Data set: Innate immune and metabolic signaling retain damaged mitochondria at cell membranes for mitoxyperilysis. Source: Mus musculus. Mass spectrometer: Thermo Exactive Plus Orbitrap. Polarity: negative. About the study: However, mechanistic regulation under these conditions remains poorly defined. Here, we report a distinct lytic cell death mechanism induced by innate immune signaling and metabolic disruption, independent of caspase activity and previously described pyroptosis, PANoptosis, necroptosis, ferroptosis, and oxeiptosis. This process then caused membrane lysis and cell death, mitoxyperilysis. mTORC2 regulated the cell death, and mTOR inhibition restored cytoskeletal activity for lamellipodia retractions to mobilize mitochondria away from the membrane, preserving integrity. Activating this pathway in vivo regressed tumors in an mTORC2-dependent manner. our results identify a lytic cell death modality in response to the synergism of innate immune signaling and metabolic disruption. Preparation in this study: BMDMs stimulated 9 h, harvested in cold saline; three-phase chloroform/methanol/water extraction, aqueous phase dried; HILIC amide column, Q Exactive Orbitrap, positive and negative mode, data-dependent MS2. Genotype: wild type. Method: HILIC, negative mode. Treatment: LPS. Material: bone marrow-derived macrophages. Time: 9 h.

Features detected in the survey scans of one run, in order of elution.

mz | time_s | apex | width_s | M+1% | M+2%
483.0086 | 1127 | 6.3e4 | 19 | - | -
112.0517 | 1127 | 5.2e4 | 47 | - | -
400.0217 | 1127 | 5.1e4 | 16 | - | -
586.9995 | 1127 | 5.0e4 | 31 | - | -
140.9993 | 1129 | 4.5e5 | 28 | - | -
140.7969 | 1129 | 7.0e4 | 57 | - | -
305.0769 | 1129 | 4.7e4 | 21 | - | -
751.1662 | 1131 | 1.1e5 | 12 | - | -
620.0249 | 1131 | 1.1e5 | 35 | - | -
448.1314 | 1131 | 4.7e4 | 26 | - | -
341.1467 | 1134 | 8.2e5 | 14 | 19 | -
247.0571 | 1134 | 7.2e5 | 9 | - | -
269.0389 | 1134 | 6.9e5 | 9 | - | -
423.1496 | 1134 | 5.5e5 | 14 | - | -
341.0256 | 1134 | 5.1e5 | 12 | - | -
527.0129 | 1134 | 4.3e5 | 12 | - | -
291.0209 | 1134 | 4.0e5 | 9 | - | -
505.1525 | 1134 | 3.8e5 | 14 | - | -
229.0464 | 1134 | 3.5e5 | 9 | - | -
160.9621 | 1134 | 3.1e5 | 14 | - | -
587.1558 | 1134 | 3.1e5 | 14 | - | -
445.0107 | 1134 | 3.0e5 | 9 | - | -
281.0040 | 1134 | 2.7e5 | 7 | - | -
455.0261 | 1134 | 2.6e5 | 9 | - | -
609.0157 | 1134 | 2.4e5 | 7 | - | -
691.0213 | 1134 | 2.3e5 | 9 | - | -
363.0074 | 1134 | 2.3e5 | 9 | - | -
619.0354 | 1134 | 1.7e5 | 9 | - | -
255.2329 | 1134 | 1.6e5 | 47 | - | -
220.9832 | 1134 | 1.3e5 | 7 | - | -
401.0416 | 1134 | 1.3e5 | 12 | - | -
140.9930 | 1134 | 1.3e5 | 28 | - | -
365.9824 | 1134 | 1.1e5 | 52 | - | -
825.9803 | 1134 | 1.0e5 | 28 | - | -
236.0151 | 1134 | 1.0e5 | 21 | - | -
833.1684 | 1134 | 4.5e4 | 12 | - | -
131.0464 | 1134 | 4.4e4 | 9 | - | -
855.0052 | 1136 | 5.7e5 | 54 | - | -
669.1599 | 1136 | 1.8e5 | 9 | - | -
124.0016 | 1136 | 1.7e5 | 45 | - | -
97.0269 | 1136 | 1.3e5 | 26 | - | -
141.0419 | 1136 | 1.1e5 | 56 | - | -
784.9794 | 1136 | 8.2e4 | 23 | - | -
739.0017 | 1138 | 1.9e5 | 17 | - | -
141.0515 | 1138 | 1.2e5 | 33 | - | -
611.9930 | 1138 | 1.2e5 | 47 | - | -
410.9873 | 1138 | 1.1e5 | 23 | - | -
574.9521 | 1138 | 9.9e4 | 26 | - | -
141.0455 | 1138 | 8.9e4 | 26 | - | -
434.0095 | 1138 | 4.7e4 | 21 | - | -
310.9915 | 1141 | 7.4e5 | 12 | - | -
300.5023 | 1141 | 2.5e5 | 9 | - | -
622.9921 | 1141 | 2.5e5 | 7 | - | -
140.9732 | 1141 | 2.2e5 | 31 | - | -
113.0245 | 1141 | 2.1e5 | 12 | - | -
289.0096 | 1141 | 1.5e5 | 9 | - | -
75.0084 | 1141 | 1.4e5 | 33 | - | -
85.0293 | 1141 | 1.2e5 | 14 | - | -
128.0047 | 1141 | 9.1e4 | 57 | - | -
403.1333 | 1141 | 5.4e4 | 17 | - | -
352.0062 | 1141 | 4.7e4 | 33 | - | -
141.2374 | 1141 | 4.0e4 | 62 | - | -
402.9947 | 1143 | 7.9e5 | 12 | - | -
644.9747 | 1143 | 3.7e5 | 12 | - | -
230.5297 | 1143 | 3.1e5 | 12 | - | -
471.1206 | 1143 | 2.9e5 | 12 | - | -
82.0031 | 1143 | 2.6e5 | 24 | - | -
774.9977 | 1143 | 2.4e5 | 54 | - | -
175.0248 | 1143 | 2.3e5 | 7 | - | -
726.9788 | 1143 | 2.0e5 | 14 | - | -
560.9883 | 1143 | 1.7e5 | 45 | - | -
236.0776 | 1143 | 1.7e5 | 12 | - | -
427.0188 | 1143 | 1.6e5 | 57 | - | -
330.9379 | 1143 | 1.6e5 | 36 | - | -
529.9879 | 1143 | 1.3e5 | 14 | - | -
642.9926 | 1143 | 1.3e5 | 26 | - | -
484.0485 | 1143 | 1.0e5 | 12 | - | -
319.0438 | 1143 | 9.2e4 | 10 | - | -
502.9431 | 1143 | 8.4e4 | 60 | - | -
424.9767 | 1143 | 8.4e4 | 14 | - | -
412.9414 | 1143 | 7.9e4 | 38 | - | -
681.9977 | 1146 | 5.2e5 | 7 | - | -
319.0135 | 1146 | 2.9e5 | 12 | 34 | -
274.1520 | 1146 | 2.5e5 | 12 | - | -
553.1233 | 1146 | 2.4e5 | 12 | - | -
635.1285 | 1146 | 2.1e5 | 9 | - | -
321.1305 | 1146 | 1.4e5 | 14 | - | -
509.0212 | 1146 | 1.3e5 | 28 | - | -
288.9706 | 1146 | 1.3e5 | 31 | - | -
422.0187 | 1146 | 1.0e5 | 38 | - | -
666.9503 | 1146 | 9.7e4 | 12 | - | -
612.9762 | 1146 | 8.3e4 | 17 | - | -
690.9137 | 1146 | 8.2e4 | 40 | - | -
400.0833 | 1146 | 4.3e4 | 10 | - | -
390.0006 | 1146 | 4.2e4 | 17 | - | -
141.0616 | 1148 | 2.0e5 | 21 | - | -
330.0045 | 1148 | 1.9e5 | 9 | - | -
422.9197 | 1148 | 1.7e5 | 48 | - | -
574.9939 | 1148 | 1.6e5 | 26 | - | -
341.1094 | 1148 | 1.6e5 | 9 | - | -
356.1554 | 1148 | 1.4e5 | 9 | - | -
411.0997 | 1148 | 1.2e5 | 9 | - | -
417.0370 | 1148 | 1.1e5 | 19 | - | -
772.9179 | 1148 | 9.8e4 | 14 | - | -
179.9763 | 1148 | 9.6e4 | 9 | - | -
342.2005 | 1148 | 8.7e4 | 9 | - | -
199.1703 | 1148 | 8.0e4 | 17 | - | -
854.9216 | 1148 | 4.0e4 | 14 | - | -
284.1250 | 1150 | 1.5e5 | 19 | - | -
338.9373 | 1150 | 1.4e5 | 62 | - | -
748.9560 | 1150 | 1.0e5 | 9 | - | -
140.9872 | 1150 | 8.5e4 | 19 | - | -
244.1665 | 1150 | 7.8e4 | 14 | - | -
741.0743 | 1153 | 3.1e5 | 10 | 132 | -
306.9604 | 1153 | 1.6e5 | 45 | - | -
340.0157 | 1153 | 1.2e5 | 36 | - | -
477.9875 | 1153 | 9.8e4 | 17 | - | -
250.0460 | 1153 | 8.3e4 | 14 | - | -
608.9075 | 1153 | 6.6e4 | 33 | - | -
225.0992 | 1155 | 5.3e5 | 12 | - | -
314.9784 | 1155 | 3.4e5 | 81 | - | -
525.1430 | 1155 | 2.8e5 | 17 | - | -
410.9455 | 1155 | 2.4e5 | 45 | - | -
379.6276 | 1155 | 2.2e5 | 7 | - | -
307.1022 | 1155 | 2.1e5 | 9 | - | -
492.9899 | 1155 | 1.1e5 | 38 | - | -
233.0043 | 1155 | 7.9e4 | 14 | - | -
356.3874 | 1155 | 7.4e4 | 12 | - | -
377.0080 | 1155 | 7.0e4 | 28 | - | -
395.9850 | 1155 | 6.4e4 | 31 | - | -
527.9697 | 1155 | 6.3e4 | 41 | - | -
443.1406 | 1157 | 9.0e5 | 19 | 22 | -
604.2096 | 1157 | 6.3e5 | 21 | 30 | -
544.1876 | 1157 | 3.5e5 | 19 | 23 | -
396.9816 | 1157 | 3.2e5 | 81 | - | -
425.1303 | 1157 | 2.9e5 | 19 | - | -
383.1196 | 1157 | 2.7e5 | 19 | - | -
686.2153 | 1157 | 2.5e5 | 17 | - | -
253.5051 | 1157 | 1.9e5 | 10 | - | -
607.1470 | 1157 | 1.8e5 | 12 | - | -
547.1248 | 1157 | 1.8e5 | 12 | - | -
465.1225 | 1157 | 1.6e5 | 17 | - | -
580.1657 | 1157 | 1.5e5 | 21 | - | -
656.9981 | 1157 | 1.5e5 | 64 | - | -
263.0123 | 1157 | 1.4e5 | 60 | - | -
768.2196 | 1157 | 1.3e5 | 10 | - | -
168.0432 | 1157 | 1.2e5 | 26 | - | -
581.8899 | 1157 | 1.1e5 | 12 | - | -
818.0215 | 1157 | 1.0e5 | 22 | - | -
280.4503 | 1157 | 9.6e4 | 10 | - | -
308.9561 | 1157 | 8.2e4 | 36 | - | -
225.5455 | 1157 | 8.0e4 | 10 | - | -
689.1530 | 1157 | 7.5e4 | 14 | - | -
141.0343 | 1160 | 3.3e5 | 26 | - | -
328.9425 | 1160 | 3.0e5 | 57 | - | -
340.9163 | 1160 | 2.1e5 | 57 | - | -
246.9392 | 1160 | 1.6e5 | 36 | - | -
226.0296 | 1160 | 9.5e4 | 10 | - | -
480.9846 | 1160 | 8.8e4 | 21 | - | -
335.0338 | 1160 | 8.0e4 | 36 | - | -
384.0327 | 1160 | 7.2e4 | 19 | - | -
275.0174 | 1160 | 7.1e4 | 26 | - | -
398.9820 | 1160 | 6.7e4 | 38 | - | -
261.9789 | 1160 | 6.6e4 | 57 | - | -
641.9125 | 1160 | 6.2e4 | 24 | - | -
141.0658 | 1160 | 6.0e4 | 19 | - | -
71.0134 | 1160 | 5.7e4 | 45 | - | -
289.1153 | 1162 | 9.0e5 | 10 | - | -
490.0059 | 1162 | 3.8e5 | 24 | - | -
311.0971 | 1162 | 3.6e5 | 7 | - | -
246.1457 | 1162 | 3.1e5 | 12 | - | -
279.4500 | 1162 | 2.9e5 | 31 | - | -
258.9130 | 1162 | 2.8e5 | 79 | - | -
328.1489 | 1162 | 2.8e5 | 12 | - | -
570.1858 | 1162 | 2.5e5 | 7 | 52 | -
287.1472 | 1162 | 2.1e5 | 12 | - | -
234.9757 | 1162 | 2.1e5 | 33 | - | -
236.0305 | 1162 | 1.8e5 | 36 | - | -
140.9734 | 1162 | 1.8e5 | 19 | - | -
141.0623 | 1162 | 1.6e5 | 19 | - | -
202.9497 | 1162 | 1.3e5 | 21 | - | -
492.9481 | 1162 | 1.2e5 | 12 | - | -
410.1521 | 1162 | 1.1e5 | 10 | - | -
236.9712 | 1162 | 1.0e5 | 21 | - | -
584.9468 | 1162 | 8.5e4 | 22 | - | -
385.9380 | 1162 | 7.7e4 | 12 | - | -
391.0711 | 1162 | 6.6e4 | 19 | - | -
256.9339 | 1162 | 6.3e4 | 29 | - | -
149.0606 | 1162 | 6.0e4 | 24 | - | -
492.1547 | 1162 | 6.0e4 | 10 | - | -
304.0179 | 1165 | 5.8e5 | 41 | - | -
154.0276 | 1165 | 2.5e5 | 38 | - | -
736.0173 | 1165 | 1.7e5 | 19 | - | -
422.9370 | 1165 | 9.7e4 | 14 | - | -
320.9134 | 1165 | 7.3e4 | 19 | - | -
260.8922 | 1165 | 5.3e4 | 50 | - | -
408.0030 | 1167 | 6.2e5 | 36 | 15 | -
442.0171 | 1167 | 3.0e5 | 50 | - | -
654.0137 | 1167 | 2.3e5 | 24 | - | -
586.9258 | 1167 | 1.1e5 | 14 | - | -
115.0765 | 1167 | 1.0e5 | 29 | - | -
340.9342 | 1167 | 1.0e5 | 36 | - | -
397.9764 | 1167 | 1.0e5 | 14 | - | -
420.9401 | 1167 | 9.0e4 | 24 | - | -
383.9587 | 1167 | 6.9e4 | 10 | - | -
156.9123 | 1167 | 6.5e4 | 55 | - | -
141.0635 | 1167 | 6.4e4 | 19 | - | -
283.9790 | 1167 | 5.8e4 | 33 | - | -
103.9568 | 1167 | 5.8e4 | 45 | - | -
180.9569 | 1167 | 5.8e4 | 36 | - | -
248.9345 | 1167 | 4.8e4 | 17 | - | -
325.9999 | 1169 | 9.3e5 | 41 | 9 | -
319.5665 | 1169 | 6.9e5 | 7 | - | -
360.5681 | 1169 | 3.1e5 | 7 | - | -
572.0096 | 1169 | 2.7e5 | 26 | - | -
82.0031 | 1169 | 2.1e5 | 31 | - | -
243.9966 | 1169 | 1.6e5 | 43 | - | -
408.9450 | 1169 | 9.9e4 | 31 | - | -
301.9554 | 1169 | 8.3e4 | 19 | - | -
342.9134 | 1169 | 7.0e4 | 38 | - | -
410.0616 | 1169 | 5.9e4 | 43 | - | -
483.2620 | 1169 | 5.9e4 | 24 | - | -
586.9441 | 1169 | 5.1e4 | 45 | - | -
197.9704 | 1172 | 1.0e5 | 63 | - | -
313.9816 | 1172 | 9.9e4 | 22 | - | -
213.0018 | 1172 | 7.9e4 | 36 | - | -
642.9925 | 1172 | 7.8e4 | 14 | - | -
185.1184 | 1172 | 6.8e4 | 38 | - | -
504.9400 | 1172 | 5.6e4 | 45 | - | -
140.9954 | 1172 | 5.6e4 | 24 | - | -
266.0880 | 1174 | 2.8e5 | 14 | 27 | -
326.9421 | 1174 | 1.8e5 | 53 | - | -
348.0913 | 1174 | 1.6e5 | 17 | - | -
463.9988 | 1174 | 1.3e5 | 38 | - | -
144.9595 | 1174 | 9.6e4 | 48 | - | -
377.0080 | 1174 | 8.3e4 | 17 | - | -
398.9900 | 1174 | 6.5e4 | 34 | - | -
506.1453 | 1174 | 6.0e4 | 14 | - | -
258.0470 | 1174 | 5.9e4 | 51 | - | -
138.0199 | 1174 | 5.2e4 | 22 | - | -
169.0120 | 1174 | 5.2e4 | 31 | - | -
427.0257 | 1174 | 4.2e4 | 24 | - | -
841.1014 | 1177 | 1.0e6 | 10 | 27 | -
304.0609 | 1177 | 9.7e5 | 10 | - | -
306.0763 | 1177 | 9.3e5 | 12 | - | -
328.0484 | 1177 | 8.2e5 | 10 | - | -
272.0885 | 1177 | 7.4e5 | 10 | - | -
689.0491 | 1177 | 7.3e5 | 12 | 27 | 41
260.1362 | 1177 | 7.2e5 | 12 | - | -
328.0585 | 1177 | 6.0e5 | 12 | - | -
368.5538 | 1177 | 5.7e5 | 10 | - | -
344.5217 | 1177 | 4.6e5 | 12 | - | -
355.0103 | 1177 | 4.5e5 | 12 | 33 | -
338.0485 | 1177 | 3.9e5 | 7 | - | -
398.0211 | 1177 | 3.5e5 | 12 | - | -
350.0404 | 1177 | 3.5e5 | 10 | - | -
128.0353 | 1177 | 2.9e5 | 12 | - | -
356.0084 | 1177 | 2.7e5 | 12 | - | -
179.0381 | 1177 | 2.4e5 | 48 | - | -
342.1395 | 1177 | 2.3e5 | 12 | - | -
361.9963 | 1177 | 2.2e5 | 12 | - | -
369.0495 | 1177 | 1.9e5 | 7 | - | -
771.0530 | 1177 | 1.7e5 | 12 | - | -
141.0610 | 1177 | 1.6e5 | 36 | - | -
733.0119 | 1177 | 1.5e5 | 10 | - | -
259.1409 | 1177 | 1.4e5 | 10 | - | -
363.9917 | 1177 | 1.3e5 | 10 | - | -
853.0570 | 1177 | 1.1e5 | 10 | - | -
485.9805 | 1177 | 1.0e5 | 41 | - | -
424.1429 | 1177 | 9.1e4 | 10 | - | -
216.9285 | 1177 | 8.5e4 | 31 | - | -
403.1336 | 1177 | 7.0e4 | 17 | - | -
490.9480 | 1177 | 5.5e4 | 10 | - | -
567.9849 | 1177 | 5.1e4 | 33 | - | -
276.9287 | 1177 | 4.8e4 | 38 | - | -
333.5303 | 1179 | 8.1e5 | 12 | - | -
667.0654 | 1179 | 5.7e5 | 12 | 20 | 48
335.0243 | 1179 | 2.4e5 | 12 | - | -
360.9708 | 1179 | 2.3e5 | 46 | - | -
711.0311 | 1179 | 2.0e5 | 12 | - | -
332.0282 | 1179 | 1.9e5 | 10 | - | -
346.0154 | 1179 | 1.4e5 | 10 | - | -
233.9785 | 1179 | 1.2e5 | 17 | - | -
283.2641 | 1179 | 9.3e4 | 22 | - | -
713.0256 | 1179 | 8.4e4 | 10 | - | -
482.7557 | 1179 | 8.3e4 | 51 | - | -
156.9253 | 1179 | 8.3e4 | 14 | - | -
201.0202 | 1179 | 8.1e4 | 72 | - | -
259.9706 | 1179 | 7.5e4 | 29 | - | -
278.9515 | 1179 | 7.3e4 | 43 | - | -
141.0513 | 1179 | 7.0e4 | 24 | - | -
573.0186 | 1179 | 6.2e4 | 10 | - | -
140.9839 | 1179 | 5.6e4 | 17 | - | -
141.0529 | 1179 | 5.2e4 | 19 | - | -
380.0154 | 1181 | 5.9e4 | 31 | - | -
248.9868 | 1181 | 5.1e4 | 12 | - | -
464.9555 | 1181 | 4.5e4 | 34 | - | -
274.1518 | 1184 | 3.9e5 | 14 | - | -
356.1551 | 1184 | 1.6e5 | 12 | - | -
701.0249 | 1184 | 9.6e4 | 12 | - | -
442.9740 | 1184 | 9.0e4 | 19 | - | -
136.8631 | 1184 | 8.3e4 | 19 | - | -
149.9446 | 1184 | 4.6e4 | 53 | - | -
98.9739 | 1184 | 4.4e4 | 14 | - | -
846.7964 | 1186 | 4.0e5 | 12 | 83 | -
260.9101 | 1186 | 8.8e4 | 36 | - | -
256.9340 | 1186 | 6.9e4 | 7 | - | -
422.9374 | 1186 | 4.4e4 | 17 | - | -
756.7622 | 1189 | 2.7e5 | 10 | - | -
646.2214 | 1189 | 2.4e5 | 19 | 34 | -
140.9999 | 1189 | 1.9e5 | 17 | - | -
478.1393 | 1189 | 1.7e5 | 14 | - | -
757.1624 | 1189 | 1.7e5 | 10 | - | -
783.2479 | 1189 | 1.4e5 | 17 | - | -
141.0358 | 1189 | 1.4e5 | 17 | - | -
630.8000 | 1189 | 1.2e5 | 10 | - | -
630.6322 | 1189 | 1.1e5 | 12 | - | -
560.1431 | 1189 | 8.7e4 | 12 | - | -
628.2108 | 1189 | 8.0e4 | 17 | - | -
330.9379 | 1189 | 5.1e4 | 41 | - | -
320.9134 | 1189 | 5.1e4 | 24 | - | -
97.0269 | 1189 | 4.9e4 | 22 | - | -
668.2021 | 1189 | 4.8e4 | 12 | - | -
447.0625 | 1191 | 1.0e6 | 12 | 13 | 8
314.1333 | 1191 | 6.3e5 | 14 | 12 | -
469.0438 | 1191 | 5.9e5 | 10 | 14 | -
396.1366 | 1191 | 2.5e5 | 14 | - | -
756.9623 | 1191 | 2.3e5 | 12 | - | -
301.1629 | 1191 | 1.5e5 | 10 | - | -
244.1413 | 1191 | 1.4e5 | 12 | - | -
526.9592 | 1191 | 1.2e5 | 7 | - | -
586.1994 | 1191 | 9.4e4 | 14 | - | -
757.3643 | 1191 | 7.8e4 | 12 | - | -
198.9180 | 1191 | 7.2e4 | 29 | - | -
326.1447 | 1191 | 7.0e4 | 14 | - | -
352.0062 | 1191 | 5.8e4 | 17 | - | -
93.0346 | 1191 | 4.9e4 | 12 | - | -
340.0505 | 1191 | 4.9e4 | 24 | - | -
335.0337 | 1191 | 4.7e4 | 24 | - | -
481.0001 | 1193 | 7.8e5 | 14 | 14 | 43
502.9818 | 1193 | 3.2e5 | 14 | - | -
285.0492 | 1193 | 3.1e5 | 78 | - | -
524.9637 | 1193 | 2.1e5 | 12 | - | -
504.9771 | 1193 | 1.6e5 | 12 | - | -
239.9963 | 1193 | 1.1e5 | 10 | - | -
484.9923 | 1193 | 7.0e4 | 10 | - | -
546.9577 | 1193 | 4.1e4 | 17 | - | -
302.1470 | 1196 | 4.4e5 | 10 | - | -
434.1778 | 1196 | 2.0e5 | 10 | - | -
324.1289 | 1196 | 1.4e5 | 10 | - | -
674.0802 | 1196 | 8.3e4 | 17 | - | -
503.1611 | 1196 | 7.4e4 | 12 | - | -
470.7559 | 1196 | 4.1e4 | 79 | - | -
428.0679 | 1198 | 5.2e5 | 24 | 15 | -
510.0706 | 1198 | 3.0e5 | 22 | 17 | -
99.0064 | 1198 | 2.6e5 | 131 | - | -
592.0744 | 1198 | 1.4e5 | 22 | 19 | -
286.9912 | 1198 | 1.2e5 | 27 | - | -
82.0031 | 1198 | 1.2e5 | 22 | - | -
122.9853 | 1198 | 1.2e5 | 51 | - | -
784.2510 | 1198 | 5.0e4 | 14 | - | -
307.0313 | 1198 | 4.8e4 | 24 | - | -
346.0648 | 1201 | 2.5e5 | 27 | 10 | -
324.0829 | 1201 | 2.4e5 | 32 | - | -
406.0859 | 1201 | 2.1e5 | 24 | - | -
221.0306 | 1201 | 1.7e5 | 27 | - | -
204.9882 | 1201 | 1.6e5 | 24 | - | -
562.1870 | 1201 | 1.5e5 | 12 | - | -
181.0095 | 1201 | 1.3e5 | 79 | - | -
296.1226 | 1201 | 1.2e5 | 15 | - | -
404.0236 | 1201 | 1.0e5 | 22 | - | -
584.1689 | 1201 | 6.1e4 | 12 | - | -
384.0206 | 1201 | 5.6e4 | 12 | - | -
756.0839 | 1201 | 4.6e4 | 17 | - | -
466.0235 | 1201 | 4.1e4 | 15 | - | -
119.0170 | 1203 | 1.0e6 | 34 | - | -
355.1599 | 1203 | 8.7e5 | 12 | 9 | -
480.1833 | 1203 | 6.8e5 | 15 | 23 | -
134.0473 | 1203 | 3.6e5 | 32 | - | -
274.1406 | 1203 | 3.0e5 | 15 | - | -
265.0747 | 1203 | 2.7e5 | 101 | 11 | -
437.1629 | 1203 | 1.9e5 | 12 | - | -
651.2129 | 1203 | 1.5e5 | 12 | - | -
701.7377 | 1203 | 7.4e4 | 10 | - | -
378.1260 | 1203 | 5.8e4 | 12 | - | -
486.0263 | 1203 | 5.5e4 | 22 | - | -
485.0684 | 1203 | 4.7e4 | 34 | - | -
644.1913 | 1203 | 4.0e4 | 10 | - | -
398.1304 | 1206 | 8.9e4 | 10 | - | -
631.1848 | 1206 | 6.7e4 | 10 | - | -
120.0166 | 1206 | 4.5e4 | 36 | - | -
540.1744 | 1208 | 8.1e5 | 10 | 52 | -
590.1823 | 1208 | 7.6e5 | 12 | 54 | -
599.7045 | 1208 | 7.1e5 | 12 | 41 | -
519.1690 | 1208 | 4.5e5 | 12 | 44 | -
617.6945 | 1208 | 2.7e5 | 15 | 58 | -
161.0456 | 1208 | 2.4e5 | 12 | - | -
560.1724 | 1208 | 2.1e5 | 12 | 55 | -
835.2866 | 1208 | 2.0e5 | 10 | 32 | -
113.0245 | 1208 | 1.8e5 | 15 | - | -
